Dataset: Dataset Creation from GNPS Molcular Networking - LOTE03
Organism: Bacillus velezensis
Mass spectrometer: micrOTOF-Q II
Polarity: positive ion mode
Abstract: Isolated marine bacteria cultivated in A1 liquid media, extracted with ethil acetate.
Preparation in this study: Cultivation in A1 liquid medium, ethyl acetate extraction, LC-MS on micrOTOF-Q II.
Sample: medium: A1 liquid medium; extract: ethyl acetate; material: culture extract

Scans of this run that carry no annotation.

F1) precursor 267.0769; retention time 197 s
267.077	100,
203.089	26,
130.049	22,
124.072	30,
123.028	38,
122.057	30,
115.952	33,
113.050	25,
112.065	23,
96.039	23

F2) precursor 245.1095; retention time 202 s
181.098	28,
126.067	10,
125.070	100,
98.060	9,
97.066	4

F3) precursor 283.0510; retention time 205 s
271.059	27,
266.055	36,
152.052	29,
150.074	31,
137.070	38,
136.060	100,
129.054	37,
126.106	29,
119.038	75,
110.052	63

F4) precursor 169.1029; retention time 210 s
137.027	14,
113.116	20,
110.028	18,
109.038	14,
108.072	18,
107.061	27,
98.054	100,
97.075	39,
96.072	47,
94.052	15

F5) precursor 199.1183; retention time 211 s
154.109	32,
153.100	100,
130.056	22,
125.077	66,
111.047	23,
110.091	20,
109.082	31,
106.058	23,
98.055	31,
97.075	24

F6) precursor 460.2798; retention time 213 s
460.275	100,
432.267	13,
372.103	10,
303.228	11,
290.181	16,
267.071	20,
262.173	16,
125.064	28,
116.071	18,
110.057	13

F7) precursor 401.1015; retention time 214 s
383.087	27,
378.111	40,
357.078	26,
356.104	34,
339.067	100,
282.125	29,
273.049	33,
139.026	25,
131.041	33,
120.042	28

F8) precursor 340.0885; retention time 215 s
338.158	44,
284.093	100,
268.114	34,
267.091	37,
256.118	47,
255.003	33,
126.035	43,
113.021	56,
111.049	91,
96.039	62

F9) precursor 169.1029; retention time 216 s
150.094	11,
124.045	11,
123.091	12,
110.037	19,
109.041	20,
105.046	22,
99.060	12,
98.056	62,
97.079	17,
96.073	100

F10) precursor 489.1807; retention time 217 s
267.061	6,
246.085	4,
245.094	23,
182.109	7,
181.101	45,
153.107	8,
126.077	4,
125.069	100

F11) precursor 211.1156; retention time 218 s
192.975	17,
130.054	13,
121.079	20,
116.057	11,
115.057	31,
106.052	11,
99.057	16,
98.054	100,
97.049	11,
93.051	11

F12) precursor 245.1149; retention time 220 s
182.101	6,
181.100	26,
126.067	7,
125.069	100,
98.056	16
